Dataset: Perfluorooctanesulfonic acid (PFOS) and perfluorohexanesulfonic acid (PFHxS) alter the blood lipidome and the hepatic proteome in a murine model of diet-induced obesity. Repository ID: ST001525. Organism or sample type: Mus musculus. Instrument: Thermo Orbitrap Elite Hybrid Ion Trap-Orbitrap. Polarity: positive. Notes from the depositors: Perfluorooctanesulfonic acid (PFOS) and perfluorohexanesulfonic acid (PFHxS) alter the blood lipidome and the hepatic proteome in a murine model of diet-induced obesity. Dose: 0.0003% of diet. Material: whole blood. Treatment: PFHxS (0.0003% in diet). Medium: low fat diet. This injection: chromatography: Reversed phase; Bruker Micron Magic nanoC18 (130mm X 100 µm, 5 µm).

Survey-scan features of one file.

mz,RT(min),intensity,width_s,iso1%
713.091,50.66,2.3e4,19,-
908.236,50.66,2.3e4,31,84
442.011,50.66,2.2e4,47,-
758.221,50.66,2.1e4,31,-
718.538,50.66,2.1e4,15,-
818.257,50.66,2.0e4,15,-
817.259,50.66,1.9e4,19,-
980.331,50.66,1.9e4,31,-
762.527,50.66,1.8e4,51,-
759.221,50.66,1.8e4,15,-
744.589,50.66,1.8e4,35,-
487.076,50.66,1.7e4,71,-
571.550,50.66,1.7e4,59,-
669.154,50.66,1.7e4,59,-
647.165,50.66,1.6e4,55,-
860.325,50.66,1.4e4,43,-
939.285,50.66,1.4e4,23,-
507.101,50.71,3.7e5,43,23
389.112,50.71,4.4e4,43,23
483.076,50.71,3.3e4,74,-
768.156,50.71,1.2e4,34,-
428.563,50.85,1.2e4,19,-
758.568,50.98,1.8e5,81,-
753.612,50.98,9.6e4,72,-
788.613,50.98,5.3e4,53,-
806.567,50.98,4.7e4,81,46
747.571,50.98,2.7e4,72,-
760.585,51.04,2.8e6,72,43
568.339,51.04,3.7e4,49,36
930.268,51.04,2.5e4,32,-
768.552,51.04,1.5e4,68,-
768.589,51.04,1.5e4,68,-
703.573,51.11,7.0e4,76,48
808.582,51.11,3.7e4,76,46
782.565,51.17,1.6e5,76,43
520.339,51.45,1.6e5,73,22
494.324,51.45,3.6e4,53,26
524.370,51.45,2.9e4,69,-
542.320,51.45,2.1e4,57,-
566.320,51.45,1.3e4,78,43
544.339,51.52,1.0e5,70,29
546.355,51.52,1.8e4,42,-
478.329,51.81,7.5e4,17,19
399.080,51.81,3.8e4,17,64
504.344,51.81,1.9e4,17,26
473.599,51.81,1.3e4,13,64
364.261,51.88,1.2e4,125,-
392.292,52.01,3.6e4,117,20
494.324,52.57,2.2e4,34,-
476.313,52.65,1.9e4,36,21
395.102,52.72,1.0e5,38,11
473.146,52.72,9.1e4,75,13
577.518,52.72,3.6e4,159,-
504.344,52.72,1.6e4,78,-
433.152,52.72,1.4e4,83,21
489.111,52.72,1.4e4,55,18
544.339,52.80,1.1e5,30,22
526.329,52.80,6.3e4,26,19
478.329,52.85,6.4e4,57,19
603.534,52.91,1.7e4,179,-
506.360,52.96,1.2e4,82,28
502.329,53.00,1.2e5,37,20
605.550,53.00,6.4e4,106,33
542.321,53.00,1.7e4,51,27
578.521,53.00,1.3e4,171,-
520.339,53.06,1.2e5,60,21
570.547,53.11,4.3e4,69,32
393.086,53.11,4.0e4,20,13
528.344,53.11,1.3e4,47,32
451.164,53.18,1.8e5,97,17
471.130,53.18,1.6e4,20,20
546.355,53.26,2.4e4,55,26
776.232,53.65,4.1e5,80,71
725.163,53.65,2.8e4,68,-
727.161,53.65,1.2e4,77,49
924.269,53.71,1.2e5,74,85
